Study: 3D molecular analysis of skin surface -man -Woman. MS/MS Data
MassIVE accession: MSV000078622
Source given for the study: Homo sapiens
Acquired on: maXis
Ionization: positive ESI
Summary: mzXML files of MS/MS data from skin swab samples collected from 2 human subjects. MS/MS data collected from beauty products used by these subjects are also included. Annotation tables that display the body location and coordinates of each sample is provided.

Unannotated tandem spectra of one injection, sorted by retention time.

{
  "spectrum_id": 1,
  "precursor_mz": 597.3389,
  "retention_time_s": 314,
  "peaks": [[461.6565,999],[595.3438,983],[569.1550,967],[251.1604,886],[279.9604,757],[392.2141,757],[520.4742,709],[335.2540,693],[541.9176,693],[121.0780,645],[363.9744,645],[486.0801,629],[539.0310,613],[541.1351,613],[361.1971,580],[558.9097,580],[371.1845,564],[581.4636,564]]
}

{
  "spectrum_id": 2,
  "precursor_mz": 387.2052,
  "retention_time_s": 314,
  "peaks": [[175.0144,999],[385.3013,899],[355.0779,699],[299.0494,687],[367.1015,674],[225.1427,637],[199.1521,624],[331.1391,612],[342.0354,574],[130.9990,562],[238.2439,562],[283.2695,562],[330.2093,562],[267.0938,524],[329.2441,524],[385.1880,524],[385.3326,500],[384.6961,487]]
}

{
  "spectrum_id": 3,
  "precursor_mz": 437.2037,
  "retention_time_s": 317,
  "peaks": [[435.2797,999],[299.2077,743],[204.2272,628],[379.1819,602],[402.8184,602],[182.0851,564],[435.2449,564],[282.7908,512],[111.0920,474],[354.9280,474],[341.1601,461],[419.1346,461],[322.8022,448],[355.9521,448],[429.1582,436],[353.1159,410],[250.7978,384],[268.2724,384]]
}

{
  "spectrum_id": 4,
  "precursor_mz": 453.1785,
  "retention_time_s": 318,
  "peaks": [[167.1945,999],[271.2823,979],[248.9483,848],[174.9207,829],[307.1555,829],[402.6506,810],[416.2634,810],[177.0880,791],[246.8993,791],[381.1372,791],[414.2644,791],[321.2275,773],[341.2225,754],[231.1263,716],[309.2305,678],[393.3064,678],[407.0701,641],[227.1492,622]]
}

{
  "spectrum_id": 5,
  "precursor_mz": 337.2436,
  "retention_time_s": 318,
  "peaks": [[335.2207,999],[217.1183,661],[267.2662,647],[168.1272,591],[250.8482,577],[272.8874,549],[143.8219,492],[175.8985,464],[318.2210,450],[282.0316,436],[297.1769,352],[272.2303,295],[331.7545,281]]
}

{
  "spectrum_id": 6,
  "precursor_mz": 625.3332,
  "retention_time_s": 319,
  "peaks": [[437.1902,999],[195.0235,528],[285.1985,500],[623.3757,434],[573.9122,424],[151.0748,414],[177.1093,414],[258.1844,405],[515.9131,396],[622.3472,396],[322.2378,377],[569.1884,377],[538.1400,368],[566.7178,368],[583.3078,358],[379.2634,349],[595.3501,349],[566.1069,339]]
}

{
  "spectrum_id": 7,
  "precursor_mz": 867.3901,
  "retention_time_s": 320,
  "peaks": [[453.1658,999],[454.1667,267],[154.0511,226],[219.9275,226],[432.0156,221],[453.2176,221],[251.1258,216],[789.9946,216],[455.1621,203],[390.7969,198],[701.5150,193],[294.1150,184],[311.3372,184],[354.2724,184],[611.0223,184],[135.0033,180],[718.2466,175],[724.2210,170]]
}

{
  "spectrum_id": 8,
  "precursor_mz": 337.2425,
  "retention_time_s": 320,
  "peaks": [[273.0386,999],[234.9324,936],[189.8534,905],[262.1158,874],[291.1705,781],[293.2147,750],[197.2220,734],[258.8785,734],[205.8799,718],[299.2834,703],[335.2458,703],[289.2688,687],[271.1808,671],[296.7586,671],[319.7635,671],[335.2184,671],[222.2203,656],[252.1357,640]]
}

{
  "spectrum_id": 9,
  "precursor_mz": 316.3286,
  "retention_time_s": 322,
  "peaks": [[316.3298,999],[284.0702,261],[279.2415,252],[314.2154,243],[156.0678,225],[172.1030,211],[183.9747,206],[110.9745,202],[301.2762,197],[116.9708,179],[314.3417,179],[219.2137,170],[281.2201,165],[244.2051,160],[214.9831,156],[208.9489,101],[271.9053,64],[125.0644,60]]
}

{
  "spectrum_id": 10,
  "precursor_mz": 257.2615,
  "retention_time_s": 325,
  "peaks": [[166.9757,999],[196.9703,888],[235.1578,759],[219.9887,740],[196.0025,666],[239.1597,240]]
}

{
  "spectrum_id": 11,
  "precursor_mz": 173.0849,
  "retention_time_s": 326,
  "peaks": [[158.8392,999],[160.0981,753],[149.9370,707],[92.9032,691],[128.9888,630],[132.0051,492]]
}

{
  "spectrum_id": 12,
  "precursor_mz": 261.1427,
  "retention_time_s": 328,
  "peaks": [[259.1678,999],[259.1139,738],[81.8998,651],[102.0053,608],[205.0182,510],[135.0031,423],[221.1564,423],[111.1170,391],[151.1088,369],[215.1785,369],[149.0028,358],[191.0422,337],[240.0529,304],[233.1026,250],[98.9854,239]]
}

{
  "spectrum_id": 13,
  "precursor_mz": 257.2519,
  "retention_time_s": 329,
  "peaks": [[257.2544,999],[144.9549,457],[121.0252,432],[240.1514,415],[241.1516,381],[131.1081,372],[213.0964,356],[218.0659,356],[219.0072,330],[237.2218,313]]
}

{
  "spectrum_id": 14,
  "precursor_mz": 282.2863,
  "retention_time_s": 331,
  "peaks": [[252.2709,999],[264.2709,707],[248.7374,662],[192.8974,617],[100.9329,494],[211.9650,483],[221.0822,472],[153.0275,460],[225.1093,449],[137.0987,415],[175.9904,370],[211.2096,370],[265.2558,370],[251.9771,359],[100.9929,191],[239.0856,168]]
}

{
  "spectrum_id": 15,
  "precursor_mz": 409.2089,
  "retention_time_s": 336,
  "peaks": [[317.0141,999],[251.0458,879],[340.2332,792],[358.3046,758],[372.8487,758],[385.1747,758],[407.2446,740],[247.1798,723],[224.0325,706],[324.3078,689],[267.1610,620],[365.1392,431],[112.8454,379],[293.2067,310],[211.0849,207]]
}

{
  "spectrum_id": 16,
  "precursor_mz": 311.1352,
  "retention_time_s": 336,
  "peaks": [[301.2096,999],[294.2161,903],[287.8041,884],[160.9472,864],[280.1423,864],[309.1278,864],[309.1523,826],[181.0842,807],[309.1768,807],[283.0942,788],[142.9375,768],[261.0623,768],[213.7995,730],[259.0408,692],[184.8658,653],[96.9193,634],[293.2119,634],[170.8856,576]]
}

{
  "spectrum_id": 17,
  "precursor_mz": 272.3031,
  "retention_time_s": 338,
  "peaks": [[270.3178,999],[242.0757,277],[109.0997,271],[195.7957,217],[251.7966,201],[210.8160,185],[254.9480,141],[211.9732,130],[134.9980,27]]
}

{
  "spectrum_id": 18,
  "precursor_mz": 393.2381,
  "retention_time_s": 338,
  "peaks": [[311.1267,999],[251.8250,422],[84.0929,373],[286.1286,366],[347.1496,345],[350.9712,338],[393.2392,331],[300.9401,302],[251.0740,295],[156.0747,289],[273.1458,289],[358.8243,289],[142.9397,281],[290.8907,281],[373.2481,281],[296.1577,267],[295.2202,260],[323.9529,253]]
}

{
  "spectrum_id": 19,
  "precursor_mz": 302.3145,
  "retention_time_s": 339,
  "peaks": [[284.2932,999],[160.9244,390],[264.2838,301],[254.2781,284],[232.9439,278],[282.2409,254],[240.2657,248],[165.1700,242],[267.2780,230],[285.2892,230],[272.1405,225],[259.2744,207],[229.0367,201],[104.9153,165],[249.2487,154],[288.0436,112],[255.2881,106],[134.0057,100]]
}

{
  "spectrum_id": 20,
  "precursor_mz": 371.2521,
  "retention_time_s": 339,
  "peaks": [[369.2780,999],[268.2635,753],[247.1734,657],[269.0473,657],[201.0680,643],[308.0453,630],[315.2096,588],[369.1996,575],[227.1318,534],[220.9308,520],[311.1249,520],[266.0270,493],[259.9156,479],[199.1315,452],[333.0772,452],[235.0075,410],[335.1140,383],[352.2548,356]]
}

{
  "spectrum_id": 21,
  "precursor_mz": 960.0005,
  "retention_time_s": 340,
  "peaks": [[957.8364,999],[535.1272,945],[939.3957,927],[413.2304,890],[896.8976,836],[542.2347,817],[320.8695,800],[740.4955,763],[926.4745,763],[793.9719,745],[903.4229,727],[718.1362,709],[920.7418,709],[922.5117,690],[788.0231,672],[681.2119,654],[880.7915,654],[940.4816,654]]
}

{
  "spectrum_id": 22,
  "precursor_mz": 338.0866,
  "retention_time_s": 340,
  "peaks": [[163.1051,999],[221.2474,864],[141.8143,788],[317.1733,788],[321.1405,788],[233.0077,711],[321.2617,711],[335.6751,673],[299.1681,634],[336.2040,634],[280.1921,576],[318.3900,576],[320.2567,500],[321.3116,442],[332.0430,288]]
}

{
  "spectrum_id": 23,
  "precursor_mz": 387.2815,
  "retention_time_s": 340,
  "peaks": [[364.6903,999],[323.9348,966],[169.0617,934],[188.1073,868],[367.6526,819],[134.9864,753],[357.2278,737],[168.0387,688],[197.0953,688],[359.1635,671],[371.0370,671],[291.0298,655],[323.1331,655],[332.0792,655],[227.0624,639],[342.1661,606],[385.2449,557],[346.2158,541]]
}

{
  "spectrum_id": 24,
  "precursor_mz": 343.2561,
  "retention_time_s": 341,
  "peaks": [[96.9271,999],[203.1102,999],[185.0794,979],[313.1286,959],[180.9100,879],[305.1764,859],[327.6557,759],[283.2546,739],[327.3208,699],[325.2433,639],[255.2339,619],[284.2702,479],[341.2135,419],[265.1384,380],[211.2061,360],[341.2613,340]]
}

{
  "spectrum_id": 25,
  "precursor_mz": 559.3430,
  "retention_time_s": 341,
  "peaks": [[104.0691,999],[268.9623,944],[521.3480,907],[247.1701,888],[356.9045,888],[510.0020,888],[308.9700,833],[277.9118,777],[289.2064,759],[541.9069,759],[102.9880,740],[451.1375,740],[413.2787,703],[293.1825,684],[268.1765,666],[309.1939,666],[499.3365,666],[523.8362,666]]
}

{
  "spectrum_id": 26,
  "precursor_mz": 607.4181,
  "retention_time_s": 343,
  "peaks": [[195.9547,999],[297.1828,968],[413.2794,768],[299.1447,738],[591.3780,738],[330.9312,707],[381.2252,676],[387.4276,676],[246.1548,615],[344.9586,615],[279.1442,599],[289.1797,599],[605.4091,584],[405.8297,523],[227.1077,507],[503.8695,492],[587.4360,492],[385.4132,476]]
}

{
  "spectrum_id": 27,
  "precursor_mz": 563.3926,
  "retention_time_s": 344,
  "peaks": [[259.1690,999],[131.0737,982],[144.0768,965],[424.4825,930],[473.9503,913],[254.8721,844],[314.3203,827],[359.2357,827],[484.6711,827],[561.3848,827],[503.2578,809],[240.1048,775],[560.6448,775],[390.1937,723],[542.0175,723],[295.1863,706],[313.1924,706],[470.6724,706]]
}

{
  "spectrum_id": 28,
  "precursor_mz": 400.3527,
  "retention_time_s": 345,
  "peaks": [[355.9324,999],[282.2470,941],[332.0075,882],[337.2709,862],[159.8437,842],[281.2433,842],[180.0550,823],[200.8569,803],[184.1390,784],[265.1488,764],[247.1802,744],[266.1185,725],[332.3883,705],[251.2606,666],[285.8634,588],[250.2523,568],[397.9281,372],[275.9291,314]]
}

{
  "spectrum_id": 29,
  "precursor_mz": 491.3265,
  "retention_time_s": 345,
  "peaks": [[488.2440,999],[399.2589,874],[489.1986,827],[192.1216,812],[125.1331,781],[361.6917,781],[450.9105,781],[489.3439,781],[402.9851,765],[313.2703,734],[412.9118,734],[472.1808,734],[161.1368,718],[249.1487,718],[299.2310,718],[489.3087,718],[375.9988,687],[280.0662,656]]
}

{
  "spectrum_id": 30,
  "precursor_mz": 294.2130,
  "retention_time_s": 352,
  "peaks": [[160.1331,999],[220.1779,495],[161.1335,458],[174.9810,449],[142.1205,440],[97.9901,403],[148.0764,403],[112.0481,367],[253.0999,358],[251.9552,348],[266.1317,348],[158.9620,339],[291.8563,339],[143.1305,321],[206.0023,284],[188.1107,266],[258.9709,266],[160.1710,165]]
}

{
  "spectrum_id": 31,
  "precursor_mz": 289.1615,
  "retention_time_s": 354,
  "peaks": [[198.9187,999],[233.0923,896],[234.0970,741],[100.0772,637],[116.1072,637],[285.9310,637],[198.8991,620],[259.0991,620],[223.0750,603],[161.0536,586],[273.2174,568],[181.9237,448],[223.1048,258],[108.9318,172],[198.9889,121],[213.7913,86]]
}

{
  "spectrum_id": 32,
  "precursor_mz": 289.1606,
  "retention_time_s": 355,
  "peaks": [[273.2268,999],[233.0938,888],[171.0187,546],[145.1084,518],[275.2423,490],[144.0962,472],[146.1188,398],[176.8204,398],[140.0713,389],[251.9742,379],[211.9942,370],[287.0761,361],[227.1202,342],[160.1383,314],[177.0745,287],[273.0415,268],[190.9844,240],[229.8633,231]]
}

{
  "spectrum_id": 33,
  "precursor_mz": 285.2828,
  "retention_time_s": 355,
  "peaks": [[285.2796,999],[243.1364,217],[121.1019,208],[143.9673,199],[254.0790,195],[233.0883,186],[244.2360,168],[240.2225,164],[241.1579,155],[283.2590,150],[266.2551,137],[243.2365,106],[215.0530,75],[230.2707,62],[251.9647,53]]
}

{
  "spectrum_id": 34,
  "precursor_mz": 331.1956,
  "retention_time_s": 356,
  "peaks": [[331.1909,999],[289.1494,836],[329.1786,364],[119.8983,314],[272.2168,264],[296.3298,251],[290.1556,245],[149.1340,239],[215.0555,239],[329.0955,195],[181.9451,176],[272.0888,69]]
}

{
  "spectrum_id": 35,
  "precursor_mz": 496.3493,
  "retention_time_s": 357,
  "peaks": [[493.3889,999],[144.0747,961],[184.0768,961],[481.2655,905],[487.8181,905],[397.1865,848],[358.2113,829],[458.2886,829],[104.1080,773],[372.1736,754],[419.1705,754],[168.0367,716],[179.0154,697],[208.0666,622],[456.2845,603],[359.0328,565],[383.1048,547],[455.3159,547]]
}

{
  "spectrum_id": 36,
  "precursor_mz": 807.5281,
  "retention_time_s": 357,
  "peaks": [[407.2387,999],[368.0966,962],[226.9462,944],[333.9503,908],[363.2794,817],[524.7401,817],[629.1507,799],[643.1427,799],[787.6568,799],[289.1431,763],[435.2051,763],[354.1967,726],[686.2869,726],[713.7619,708],[732.1771,708],[805.9505,654],[722.9348,618],[481.2480,599]]
}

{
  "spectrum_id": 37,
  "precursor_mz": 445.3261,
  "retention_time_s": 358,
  "peaks": [[330.9320,999],[375.1509,819],[405.1456,819],[124.0827,786],[313.2778,786],[405.9590,769],[409.8573,720],[443.3460,720],[340.9797,688],[365.1365,688],[409.2854,655],[335.1516,638],[443.2628,606],[318.1994,590],[314.2188,557],[327.1638,557],[383.2725,557],[425.2916,557]]
}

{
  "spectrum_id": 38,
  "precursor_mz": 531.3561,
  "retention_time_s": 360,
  "peaks": [[461.7718,999],[531.3558,726],[130.8851,547],[321.1882,537],[487.3091,528],[221.1359,519],[506.8010,519],[497.7217,509],[498.2986,500],[491.1954,490],[368.2384,481],[265.1656,434],[506.2771,434],[461.2656,415],[498.8055,415],[155.0999,396],[439.2416,396],[443.1746,386]]
}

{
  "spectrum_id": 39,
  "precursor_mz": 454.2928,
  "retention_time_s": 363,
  "peaks": [[443.2899,999],[211.2045,572],[277.1841,552],[367.2886,520],[351.1335,500],[256.0531,479],[452.2185,479],[384.2321,468],[411.1604,458],[208.9376,448],[288.9442,448],[430.1401,416],[265.1691,406],[430.1896,406],[371.1731,396],[423.1653,396],[342.2049,385],[401.1471,385]]
}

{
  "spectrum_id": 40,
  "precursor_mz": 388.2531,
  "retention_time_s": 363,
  "peaks": [[187.1490,999],[364.1872,938],[385.6844,908],[385.7415,847],[369.8519,817],[209.9801,802],[233.0697,802],[140.0693,726],[329.1685,726],[386.2875,711],[243.1525,696],[229.8125,666],[386.2083,651],[197.2221,621],[386.2356,605],[188.9581,575],[369.2398,575],[226.9468,560]]
}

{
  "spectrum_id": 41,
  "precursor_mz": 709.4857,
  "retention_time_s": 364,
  "peaks": [[362.2043,999],[565.5490,929],[702.4912,929],[508.9635,911],[214.0801,894],[267.1496,876],[291.9490,859],[391.2381,841],[483.2291,789],[536.3511,789],[279.1956,771],[631.8359,771],[707.3146,771],[445.4446,754],[338.2780,736],[365.1329,736],[378.4583,719],[707.4214,719]]
}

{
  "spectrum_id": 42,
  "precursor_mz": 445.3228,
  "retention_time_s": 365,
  "peaks": [[126.0993,999],[275.0022,914],[257.1498,796],[304.6989,745],[428.3142,711],[435.4931,677],[145.0681,643],[387.1125,643],[357.0347,626],[418.1989,593],[443.3682,593],[409.3148,576],[443.1934,576],[271.0994,559],[281.0539,559],[373.0045,542],[283.2632,508],[440.8829,508]]
}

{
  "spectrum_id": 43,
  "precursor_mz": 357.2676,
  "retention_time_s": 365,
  "peaks": [[357.2632,999],[267.2732,331],[321.3100,311],[355.3786,298],[163.0782,292],[269.2580,292],[303.0998,285],[115.0764,279],[338.3361,272],[300.1727,253],[163.1569,246],[288.1738,240],[296.2007,240],[137.1296,234],[168.8301,234],[297.1706,227],[317.2108,227],[295.1947,221]]
}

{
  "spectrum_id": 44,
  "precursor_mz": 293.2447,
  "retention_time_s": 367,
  "peaks": [[293.2472,999],[160.1343,556],[201.1455,179],[237.1890,168],[291.2005,168],[78.0989,165],[178.1252,165],[221.1221,161],[166.0981,157],[275.2234,146],[273.2134,139],[195.0598,135],[132.9720,124],[142.1234,121],[183.9805,121],[291.1642,121],[276.1881,117],[197.1860,110]]
}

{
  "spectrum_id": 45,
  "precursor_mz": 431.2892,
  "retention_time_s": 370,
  "peaks": [[431.2939,999],[429.2706,576],[346.8741,554],[193.9306,532],[376.9351,510],[410.2416,500],[273.1676,478],[260.9451,467],[364.8794,467],[391.2700,467],[393.2010,456],[267.2442,445],[323.8694,445],[218.9141,434],[327.1686,434],[429.1263,434],[236.1698,423],[336.7170,423]]
}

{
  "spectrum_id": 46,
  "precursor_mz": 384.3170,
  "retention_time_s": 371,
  "peaks": [[279.9711,999],[228.0547,865],[196.9432,820],[242.8893,746],[341.1941,611],[324.2921,596],[382.3279,567],[230.8216,552],[323.3289,552],[292.8748,537],[363.0610,403],[273.1216,164],[323.1571,119]]
}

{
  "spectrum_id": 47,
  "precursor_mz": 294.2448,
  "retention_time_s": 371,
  "peaks": [[160.1328,999],[161.1427,609],[294.2420,496],[179.1466,446],[229.1318,404],[273.2137,340],[158.9652,333],[213.9377,333],[205.1530,305],[167.1513,269],[275.2005,269],[204.8083,227],[235.1648,227],[292.1840,198],[277.2178,128],[291.9969,128],[159.0255,85],[109.0964,64]]
}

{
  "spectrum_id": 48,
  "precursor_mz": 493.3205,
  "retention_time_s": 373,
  "peaks": [[115.9620,999],[333.1669,980],[434.1742,943],[155.0633,905],[359.7549,867],[441.3265,848],[491.1573,811],[111.0378,754],[143.0121,754],[323.1858,754],[369.2254,754],[399.1419,754],[489.0605,754],[198.9954,716],[428.1707,697],[491.7881,697],[339.8136,660],[373.2049,660]]
}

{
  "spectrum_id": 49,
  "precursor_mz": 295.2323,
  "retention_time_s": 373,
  "peaks": [[160.1339,999],[176.8265,252],[82.9805,248],[293.2459,232],[133.0709,212],[94.0637,201],[231.0998,197],[257.2459,177],[275.1874,173],[140.9825,165],[275.0356,161],[160.1592,157],[248.2024,150],[161.1352,138],[179.1440,134],[225.9083,134],[277.1781,126],[277.2145,126]]
}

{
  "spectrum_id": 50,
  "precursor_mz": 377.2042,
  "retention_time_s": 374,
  "peaks": [[297.2403,999],[336.6520,270],[375.1257,270],[298.2518,235],[135.1170,214],[322.1280,199],[375.2402,189],[359.1628,168],[375.2837,153],[333.9121,143],[374.3438,138],[316.9492,117],[358.9668,107],[300.9874,97],[357.3024,97],[319.2215,82]]
}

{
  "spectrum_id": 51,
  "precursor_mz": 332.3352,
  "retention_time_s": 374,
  "peaks": [[332.3323,999],[120.0894,194],[119.0911,166],[212.2368,166],[310.8678,152],[313.9135,148],[254.9724,141],[137.0110,134],[313.3320,134],[313.2686,127],[330.3349,124],[329.3247,120],[135.0002,117],[193.1612,117],[313.1841,117],[283.1934,102],[281.7420,95],[200.8581,88]]
}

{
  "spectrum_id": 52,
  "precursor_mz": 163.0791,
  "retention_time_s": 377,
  "peaks": [[161.1103,999],[146.0977,805],[150.1279,441],[147.0814,403],[99.1266,380],[146.9294,380],[114.9999,333],[105.0327,279],[133.0733,279],[161.0697,263],[106.0361,240],[121.0829,240],[146.0095,201]]
}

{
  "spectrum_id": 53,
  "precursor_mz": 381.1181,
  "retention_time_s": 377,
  "peaks": [[187.8635,999],[372.7596,713],[201.9285,697],[281.1347,682],[321.2325,634],[203.0866,571],[379.1719,571],[356.2090,491],[379.3385,491],[279.0932,428],[141.9767,317],[159.1713,95]]
}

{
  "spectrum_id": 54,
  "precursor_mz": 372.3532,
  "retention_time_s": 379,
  "peaks": [[372.3477,999],[283.2617,626],[257.1984,194],[370.2054,171],[335.2992,157],[340.1003,157],[123.8510,153],[284.2671,153],[330.0078,153],[176.9882,145],[189.8543,142],[333.1420,142],[220.1409,134],[309.1479,134],[323.8484,108],[273.7900,104],[285.2629,93],[269.3371,82]]
}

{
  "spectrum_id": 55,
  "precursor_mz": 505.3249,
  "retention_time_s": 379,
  "peaks": [[503.3635,999],[332.3870,802],[305.1793,749],[503.2833,736],[451.8606,697],[254.1440,670],[245.1464,657],[421.2411,631],[277.0924,578],[181.0884,565],[313.2830,565],[505.3174,552],[440.2326,513],[438.6642,500],[459.9926,500],[486.3630,500],[301.8582,487],[503.3307,487]]
}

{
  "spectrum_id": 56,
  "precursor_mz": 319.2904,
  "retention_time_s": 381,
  "peaks": [[317.2067,999],[164.8213,649],[152.1019,639],[263.2359,566],[297.8990,433],[285.9764,402],[151.0974,381],[210.9682,371],[130.0652,360],[206.8669,360],[304.2449,360],[303.2392,309],[165.9626,299],[188.1254,278],[249.8953,278],[317.1577,237],[317.3782,227],[242.1058,185]]
}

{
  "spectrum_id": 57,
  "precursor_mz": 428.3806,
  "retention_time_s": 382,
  "peaks": [[309.2799,999],[310.2843,242],[199.1275,207],[166.0907,188],[247.0128,184],[395.2378,184],[186.1219,181],[210.1192,177],[426.4557,177],[257.1982,165],[312.2833,165],[395.0219,165],[207.2623,157],[338.0298,157],[266.2435,154],[323.3184,150],[421.7555,150],[101.0615,146]]
}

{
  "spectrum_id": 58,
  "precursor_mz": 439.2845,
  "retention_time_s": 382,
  "peaks": [[437.2311,999],[371.1612,774],[346.7299,686],[375.3069,607],[299.1331,568],[275.1083,509],[97.9729,500],[183.1371,500],[160.1895,402],[405.2036,402],[294.9389,392],[436.5368,372],[341.2495,353],[424.1741,353],[335.1277,343],[419.2094,333],[273.1843,304],[396.2216,304]]
}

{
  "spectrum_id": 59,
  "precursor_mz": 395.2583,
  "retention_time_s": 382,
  "peaks": [[347.2303,999],[329.1803,716],[295.0893,656],[329.1298,656],[337.1670,626],[377.2329,626],[133.1031,611],[370.2013,611],[393.2368,596],[210.1192,567],[244.2280,522],[140.1380,507],[393.2072,507],[392.2904,492],[315.0285,477],[288.8334,462],[247.8892,447],[309.1546,417]]
}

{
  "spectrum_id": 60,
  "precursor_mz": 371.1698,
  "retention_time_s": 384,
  "peaks": [[368.3502,999],[233.1614,839],[341.7053,839],[328.2072,786],[369.3609,692],[278.6941,639],[329.1948,599],[369.3033,586],[327.2119,546],[266.1232,533],[353.2441,533],[283.2617,519],[314.9471,519],[207.0527,466],[369.2598,453],[328.2818,413],[239.1577,399],[315.9402,399]]
}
